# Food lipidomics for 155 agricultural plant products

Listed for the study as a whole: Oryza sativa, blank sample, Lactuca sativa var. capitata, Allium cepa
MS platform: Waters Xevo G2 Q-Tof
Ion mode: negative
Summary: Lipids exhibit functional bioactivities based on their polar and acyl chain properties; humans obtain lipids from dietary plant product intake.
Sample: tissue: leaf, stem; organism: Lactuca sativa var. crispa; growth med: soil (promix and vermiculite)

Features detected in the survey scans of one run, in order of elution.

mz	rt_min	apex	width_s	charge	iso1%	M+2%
144.879	2.12	4.1e2	3	-	-	-
106.043	2.12	3.7e2	3	-	-	-
123.057	2.12	2.7e2	3	-	-	-
674.406	2.12	4.3e2	2	-	-	-
669.465	2.12	2.5e2	3	-	-	-
124.052	2.12	1.6e2	4	-	-	-
221.844	2.13	5.0e2	2	-	-	-
693.450	2.13	4.6e2	4	-	-	-
195.811	2.13	3.9e2	6	-	-	-
197.808	2.13	5.2e2	4	-	-	-
169.877	2.13	2.2e2	2	-	-	-
142.883	2.13	1.8e2	3	-	-	-
656.387	2.14	3.6e2	2	-	-	-
671.472	2.14	5.3e2	3	-	-	-
109.038	2.14	5.2e2	2	-	-	-
158.979	2.14	4.1e2	5	-	-	-
206.976	2.14	2.7e2	2	-	-	-
672.454	2.14	2.1e2	3	-	-	-
627.359	2.14	2.0e2	2	-	-	-
612.375	2.14	5.7e2	3	-	-	-
137.009	2.14	2.2e2	5	-	-	-
551.356	2.16	2.7e2	3	-	-	-
320.718	2.16	1.8e2	4	-	-	-
656.398	2.16	6.0e2	2	-	-	-
600.346	2.16	5.3e2	4	-	-	-
195.806	2.16	2.7e2	2	-	-	-
669.451	2.17	3.3e2	2	-	-	-
691.447	2.17	3.0e2	2	-	-	-
322.717	2.17	2.1e2	4	-	-	-
657.385	2.17	1.8e2	4	-	-	-
1058.657	2.18	3.2e2	3	-	-	-
696.469	2.18	2.5e2	2	-	-	-
678.366	2.18	1.7e2	4	-	-	-
142.879	2.19	2.9e2	2	-	-	-
593.212	2.19	1.7e2	2	-	-	-
195.812	2.19	4.1e2	4	-	-	-
654.399	2.19	2.9e2	2	-	-	-
197.804	2.20	5.0e2	4	-	-	-
662.333	2.20	4.3e2	3	-	-	-
255.826	2.20	2.5e2	2	-	-	-
219.846	2.20	5.7e2	5	-	-	-
109.041	2.20	6.2e2	5	-	-	-
197.810	2.20	6.0e2	6	-	-	-
261.895	2.20	2.9e2	4	-	-	-
257.821	2.21	4.4e2	3	-	-	-
478.136	2.21	1.9e2	2	-	-	-
329.048	2.21	1.8e2	3	-	-	-
160.840	2.22	2.8e2	2	-	-	-
299.869	2.22	2.4e2	1	-	-	-
162.840	2.22	2.1e2	5	-	-	-
263.888	2.22	1.9e2	2	-	-	-
494.293	2.23	3.0e2	2	-	-	-
401.088	2.23	5.3e2	1	-	-	-
748.474	2.24	2.8e2	3	-	-	-
693.448	2.25	2.9e2	2	-	-	-
322.713	2.25	1.8e2	3	-	-	-
137.008	2.25	1.9e2	2	-	-	-
106.041	2.25	1.6e2	4	-	-	-
158.977	2.26	4.8e2	2	-	-	-
199.808	2.26	1.9e2	3	-	-	-
124.050	2.26	1.7e2	1	-	-	-
144.883	2.26	2.6e2	4	-	-	-
257.817	2.26	2.5e2	2	-	-	-
480.140	2.26	1.9e2	2	-	-	-
697.489	2.26	1.8e2	3	-	-	-
271.226	2.26	4.2e2	3	-	-	-
671.458	2.27	5.1e2	3	-	-	-
741.437	2.27	3.1e2	4	-	-	-
812.515	2.27	2.6e2	1	-	-	-
742.429	2.28	2.5e2	2	-	-	-
199.805	2.28	2.1e2	3	-	-	-
691.444	2.28	2.3e2	2	-	-	-
322.717	2.28	2.0e2	3	-	-	-
197.807	2.28	7.3e2	2	-	-	-
812.506	2.28	4.1e2	3	-	-	-
696.477	2.29	2.5e2	3	-	-	-
221.843	2.29	6.6e2	5	-	-	-
697.474	2.29	4.4e2	2	-	-	-
255.827	2.30	2.8e2	3	-	-	-
195.811	2.30	4.6e2	6	-	-	-
101.935	2.31	2.2e2	1	-	-	-
765.478	2.31	2.6e2	2	-	-	-
169.835	2.31	1.7e2	2	-	-	-
695.467	2.32	4.3e2	2	-	-	-
755.448	2.32	2.8e2	4	-	-	-
672.481	2.33	2.6e2	2	-	-	-
868.426	2.33	3.4e2	1	-	-	-
158.975	2.33	6.3e2	10	-	-	-
676.407	2.33	6.3e2	2	-	-	-
677.430	2.33	2.9e2	1	-	-	-
744.421	2.34	4.1e2	4	-	-	-
708.443	2.34	1.7e2	3	-	-	-
629.389	2.34	2.9e2	3	-	-	-
867.412	2.34	2.4e2	3	-	-	-
1013.566	2.35	1.7e2	2	-	-	-
671.469	2.35	6.8e2	2	1	44	-
688.422	2.35	4.4e2	2	-	-	-
693.450	2.36	4.4e2	1	-	-	-
162.842	2.36	3.3e2	2	-	-	-
257.820	2.36	2.7e2	2	-	-	-
756.446	2.36	2.5e2	1	-	-	-
772.465	2.36	2.4e2	2	-	-	-
144.877	2.36	2.1e2	1	-	-	-
320.717	2.36	1.9e2	3	-	-	-
142.884	2.36	1.8e2	3	-	-	-
746.451	2.37	3.8e2	2	-	-	-
406.151	2.37	2.9e2	3	-	-	-
870.512	2.37	4.9e2	5	-	-	-
568.362	2.38	3.0e2	2	-	-	-
199.801	2.38	2.0e2	3	-	-	-
695.465	2.38	5.7e2	6	-	-	-
160.844	2.38	2.1e2	2	-	-	-
757.426	2.38	1.6e2	2	-	-	-
851.453	2.39	2.3e2	4	-	-	-
137.009	2.39	1.7e2	2	-	-	-
659.412	2.39	7.2e2	4	-	-	-
377.138	2.39	3.3e2	2	-	-	-
378.143	2.39	2.2e2	1	-	-	-
123.057	2.40	3.2e2	2	-	-	-
799.484	2.40	2.9e2	1	-	-	-
259.817	2.40	2.0e2	2	-	-	-
789.461	2.40	2.0e2	3	-	-	-
774.452	2.40	4.3e2	4	1	38	-
199.805	2.40	4.0e2	2	-	-	-
255.826	2.40	3.4e2	2	-	-	-
696.471	2.40	2.9e2	2	-	-	-
607.390	2.40	2.5e2	2	-	-	-
854.485	2.41	2.4e2	3	-	-	-
608.398	2.41	1.8e2	2	-	-	-
635.394	2.42	7.3e2	2	-	-	-
109.041	2.42	7.1e2	3	-	-	-
195.811	2.42	5.9e2	7	-	-	-
320.716	2.42	2.6e2	2	-	-	-
144.881	2.42	2.0e2	2	-	-	-
718.471	2.42	1.9e2	2	-	-	-
148.053	2.42	2.6e2	2	-	-	-
637.391	2.42	3.6e2	2	-	-	-
746.462	2.42	1.8e2	2	-	-	-
662.412	2.43	3.1e2	3	-	-	-
257.819	2.43	2.4e2	3	-	-	-
197.809	2.43	5.3e2	8	-	-	-
717.434	2.43	2.9e2	3	-	-	-
607.399	2.43	2.6e2	3	-	-	-
669.457	2.44	3.6e2	4	-	-	-
565.349	2.44	3.2e2	2	-	-	-
124.053	2.46	2.2e2	1	-	-	-
623.379	2.47	2.8e2	1	-	-	-
788.494	2.47	2.5e2	4	-	-	-
638.426	2.47	3.8e2	2	-	-	-
148.054	2.47	1.7e2	1	-	-	-
658.421	2.48	2.9e2	2	-	-	-
120.059	2.48	2.4e2	2	-	-	-
158.978	2.48	5.7e2	2	-	-	-
734.412	2.48	2.1e2	1	-	-	-
853.464	2.48	1.7e2	1	-	-	-
692.430	2.48	1.7e2	2	-	-	-
210.954	2.49	1.8e2	2	-	-	-
255.822	2.50	1.8e2	1	-	-	-
124.049	2.50	2.8e2	2	-	-	-
160.843	2.50	2.0e2	3	-	-	-
740.473	2.50	1.8e2	3	-	-	-
567.362	2.51	4.4e2	2	-	-	-
605.379	2.52	3.6e2	3	-	-	-
144.881	2.52	2.6e2	2	-	-	-
162.841	2.52	2.2e2	1	-	-	-
669.470	2.52	2.4e2	1	-	-	-
160.840	2.52	2.0e2	1	-	-	-
653.428	2.53	7.1e2	5	-	-	-
672.466	2.53	3.3e2	7	-	-	-
841.480	2.53	2.4e2	3	-	-	-
664.422	2.53	5.5e2	3	-	-	-
322.719	2.53	1.8e2	3	-	-	-
221.843	2.53	4.1e2	5	-	-	-
199.807	2.53	2.5e2	1	-	-	-
673.477	2.54	2.4e2	3	-	-	-
869.514	2.54	1.9e2	2	-	-	-
665.423	2.54	2.6e2	3	-	-	-
194.080	2.54	1.8e2	2	-	-	-
852.520	2.55	3.5e2	3	-	-	-
722.477	2.55	2.6e2	2	-	-	-
637.392	2.55	4.9e2	2	1	30	-
664.417	2.55	3.7e2	3	-	-	-
755.448	2.55	6.8e2	3	1	51	-
672.480	2.55	3.1e2	2	-	-	-
669.455	2.55	2.1e2	2	-	-	-
755.459	2.56	4.6e2	2	-	-	-
116.928	2.56	2.3e2	2	-	-	-
144.924	2.56	2.3e2	4	-	-	-
636.392	2.57	3.4e2	2	-	-	-
160.843	2.57	1.9e2	2	-	-	-
855.480	2.57	2.6e2	2	-	-	-
671.460	2.58	7.2e2	2	-	-	-
797.482	2.58	2.7e2	4	-	-	-
692.462	2.58	2.2e2	3	-	-	-
137.011	2.58	2.0e2	1	-	-	-
320.713	2.58	3.5e2	2	-	-	-
841.498	2.58	3.3e2	1	-	-	-
696.469	2.59	3.9e2	5	-	-	-
195.813	2.59	3.6e2	2	-	-	-
855.495	2.59	1.9e2	4	-	-	-
195.811	2.60	6.2e2	4	-	-	-
852.534	2.60	3.1e2	5	-	-	-
853.474	2.60	4.4e2	2	-	-	-
635.422	2.60	3.5e2	2	-	-	-
672.478	2.60	2.2e2	1	-	-	-
194.926	2.61	2.5e2	2	-	-	-
805.515	2.61	1.9e2	1	-	-	-
867.509	2.61	1.7e2	3	-	-	-
756.469	2.61	1.7e2	2	-	-	-
868.508	2.62	2.6e2	2	-	-	-
873.533	2.62	5.5e2	2	-	-	-
851.510	2.62	4.9e2	3	-	-	-
221.847	2.62	4.7e2	2	-	-	-
841.483	2.62	2.7e2	3	-	-	-
669.440	2.63	3.5e2	2	-	-	-
694.453	2.63	4.6e2	4	-	-	-
854.484	2.63	3.2e2	7	-	-	-
872.515	2.63	3.2e2	2	-	-	-
692.452	2.63	1.8e2	4	-	-	-
849.478	2.64	2.0e2	3	-	-	-
857.474	2.64	4.2e2	1	-	-	-
672.468	2.64	2.3e2	4	-	-	-
634.419	2.65	3.9e2	2	-	-	-
853.477	2.65	3.6e2	3	-	-	-
882.442	2.65	2.3e2	2	-	-	-
162.839	2.65	1.6e2	4	-	-	-
124.053	2.65	1.6e2	3	-	-	-
197.809	2.65	6.0e2	1	-	-	-
219.844	2.65	7.3e2	5	-	-	-
257.819	2.66	3.3e2	2	-	-	-
408.162	2.66	2.8e2	2	-	-	-
380.171	2.66	1.8e2	3	-	-	-
109.042	2.66	5.9e2	2	-	-	-
398.137	2.66	2.5e2	2	-	-	-
831.496	2.66	1.6e2	2	-	-	-
221.843	2.67	5.9e2	3	-	-	-
144.881	2.67	2.5e2	5	-	-	-
646.433	2.67	2.3e2	2	-	-	-
673.474	2.67	2.5e2	3	-	-	-
136.054	2.67	2.0e2	2	-	-	-
693.447	2.68	6.8e2	3	-	-	-
696.479	2.68	2.8e2	4	1	68	-
1003.548	2.68	2.1e2	1	-	-	-
379.163	2.68	4.1e2	2	-	-	-
873.552	2.68	2.7e2	2	-	-	-
320.714	2.68	1.8e2	2	-	-	-
691.461	2.68	1.7e2	4	-	-	-
635.395	2.68	4.7e2	2	-	-	-
646.423	2.68	2.9e2	1	-	-	-
762.255	2.68	2.4e2	2	-	-	-
123.055	2.68	2.4e2	3	-	-	-
995.572	2.69	4.4e2	2	-	-	-
696.467	2.69	2.4e2	4	-	-	-
637.387	2.69	1.6e2	2	-	-	-
158.976	2.69	7.1e2	8	-	-	-
952.560	2.70	3.2e2	4	-	-	-
1007.586	2.70	1.9e2	1	-	-	-
987.555	2.70	3.9e2	1	-	-	-
731.454	2.70	2.8e2	2	-	-	-
1128.555	2.70	2.3e2	2	-	-	-
672.466	2.70	4.1e2	2	-	-	-
1003.544	2.71	5.2e2	3	1	79	52
999.572	2.71	4.8e2	2	-	-	-
1030.562	2.71	4.3e2	5	-	-	-
1065.544	2.71	4.0e2	3	-	-	-
646.429	2.71	3.8e2	3	-	-	-
187.939	2.71	3.0e2	1	-	-	-
760.251	2.71	1.8e2	2	-	-	-
695.472	2.71	4.4e2	2	-	-	-
669.457	2.71	3.4e2	3	-	-	-
949.554	2.71	3.3e2	2	1	82	-
1049.518	2.71	2.6e2	2	-	-	-
1050.536	2.71	1.9e2	1	-	-	-
987.540	2.72	3.1e2	1	1	88	-
1066.520	2.72	2.6e2	4	-	-	-
257.824	2.72	2.6e2	3	-	-	-
995.563	2.72	3.6e2	3	-	-	-
1015.577	2.72	2.6e2	3	-	-	-
1066.547	2.72	2.5e2	4	-	-	-
951.574	2.73	6.5e2	4	1	67	-
106.040	2.73	1.7e2	3	-	-	-
199.807	2.74	4.0e2	1	-	-	-
731.452	2.74	2.7e2	2	-	-	-
999.590	2.74	1.8e2	2	-	-	-
989.530	2.74	2.4e2	2	-	-	-
950.538	2.74	2.1e2	2	-	-	-
219.847	2.75	5.4e2	7	-	-	-
465.303	2.75	3.1e2	2	-	-	-
886.551	2.76	2.2e2	2	-	-	-
495.348	2.76	1.9e2	1	-	-	-
162.843	2.76	1.7e2	4	-	-	-
838.529	2.77	3.8e2	2	-	-	-
199.805	2.77	3.8e2	4	-	-	-
158.978	2.77	3.1e2	2	-	-	-
121.043	2.77	1.6e2	4	-	-	-
180.841	2.77	6.6e2	14	-	-	-
195.810	2.77	5.8e2	2	-	-	-
886.532	2.78	1.8e2	2	-	-	-
221.843	2.78	5.6e2	2	-	-	-
672.473	2.79	3.9e2	2	-	-	-
142.883	2.79	2.0e2	2	-	-	-
774.448	2.79	1.6e2	2	-	-	-
857.538	2.80	4.4e2	1	-	-	-
838.520	2.80	4.1e2	2	-	-	-
757.468	2.80	4.0e2	4	-	-	-
107.025	2.80	2.2e2	4	-	-	-
695.465	2.81	6.9e2	6	-	-	-
848.538	2.82	3.0e2	2	-	-	-
130.041	2.82	1.9e2	3	-	-	-
672.467	2.82	4.0e2	2	-	-	-
691.434	2.82	2.2e2	3	-	-	-
257.819	2.82	4.3e2	2	-	-	-
857.529	2.82	3.4e2	2	-	-	-
320.722	2.82	2.4e2	3	-	-	-
789.518	2.82	1.6e2	4	-	-	-
669.446	2.83	2.7e2	7	-	-	-
255.823	2.83	5.0e2	2	-	-	-
199.812	2.84	2.7e2	2	-	-	-
787.495	2.84	2.4e2	4	-	-	-
109.041	2.84	6.4e2	4	-	-	-
696.469	2.84	3.3e2	3	-	-	-
106.038	2.85	4.6e2	3	-	-	-
745.448	2.85	3.1e2	2	-	-	-
136.049	2.85	1.9e2	3	-	-	-
851.516	2.85	2.0e2	2	-	-	-
551.372	2.86	4.0e2	4	-	-	-
144.883	2.86	3.9e2	3	-	-	-
113.001	2.86	2.6e2	2	-	-	-
836.514	2.86	2.9e2	2	-	-	-
759.482	2.87	2.4e2	2	-	-	-
664.462	2.87	2.3e2	2	-	-	-
162.840	2.87	3.2e2	1	-	-	-
945.582	2.87	1.9e2	1	-	-	-
669.445	2.88	5.5e2	1	-	-	-
858.539	2.88	4.3e2	3	-	-	-
928.600	2.88	2.2e2	2	-	-	-
694.455	2.88	2.3e2	3	-	-	-
774.503	2.89	1.7e2	3	-	-	-
320.717	2.89	2.8e2	5	-	-	-
697.481	2.89	2.6e2	3	-	-	-
123.052	2.90	4.3e2	2	-	-	-
954.507	2.90	3.0e2	4	-	-	-
849.488	2.90	1.6e2	3	-	-	-
356.171	2.90	1.6e2	1	-	-	-
219.846	2.90	4.4e2	3	-	-	-
859.553	2.90	1.7e2	2	-	-	-
195.811	2.91	5.3e2	5	-	-	-
837.535	2.91	3.4e2	2	-	-	-
822.536	2.91	2.8e2	5	-	-	-
134.035	2.91	2.4e2	1	-	-	-
903.492	2.91	2.4e2	1	-	-	-
322.716	2.91	2.3e2	3	-	-	-
826.513	2.91	2.0e2	2	-	-	-
672.473	2.91	2.9e2	2	-	-	-
221.846	2.91	2.9e2	2	-	-	-
691.440	2.91	2.5e2	3	-	-	-
831.497	2.92	5.9e2	2	-	-	-
944.583	2.92	3.6e2	3	-	-	-
949.511	2.92	3.3e2	2	-	-	-
842.478	2.92	3.6e2	2	-	-	-
870.515	2.92	3.0e2	3	-	-	-
199.808	2.93	4.2e2	2	-	-	-
757.480	2.93	3.6e2	2	-	-	-
862.543	2.93	1.6e2	2	-	-	-
888.493	2.94	3.1e2	5	-	-	-
696.469	2.94	3.0e2	4	-	-	-
513.304	2.94	3.0e2	2	-	-	-
142.882	2.94	2.4e2	2	-	-	-
136.052	2.94	2.3e2	2	-	-	-
527.287	2.94	4.8e2	2	-	-	-
904.485	2.94	4.6e2	3	-	-	-
834.506	2.94	3.8e2	2	-	-	-
829.520	2.94	3.5e2	1	-	-	-
865.516	2.94	2.8e2	4	-	-	-
831.500	2.95	4.2e2	4	-	-	-
671.467	2.95	6.0e2	4	-	-	-
807.521	2.95	5.0e2	4	-	-	-
873.517	2.95	3.6e2	2	-	-	-
949.498	2.95	4.4e2	2	-	-	-
889.477	2.95	2.2e2	3	-	-	-
895.523	2.95	1.6e2	2	-	-	-
693.446	2.96	6.5e2	6	-	-	-
903.481	2.96	4.7e2	3	-	-	-
965.492	2.96	3.9e2	4	-	-	-
889.563	2.96	2.5e2	2	-	-	-
788.500	2.96	6.8e2	2	-	-	-
645.412	2.96	5.9e2	1	-	-	-
869.508	2.96	5.8e2	3	-	-	-
823.477	2.96	3.4e2	4	-	-	-
649.423	2.96	2.6e2	2	-	-	-
877.534	2.96	1.7e2	4	-	-	-
840.529	2.97	7.4e2	2	-	-	-
887.489	2.97	5.4e2	3	-	-	-
946.588	2.97	2.8e2	4	-	-	-
320.721	2.98	3.5e2	2	-	-	-
322.715	2.98	2.2e2	3	-	-	-
281.252	2.98	4.2e2	3	-	-	-
838.511	2.98	3.7e2	3	-	-	-
859.561	2.98	6.0e2	3	-	-	-
606.406	2.98	2.8e2	3	-	-	-
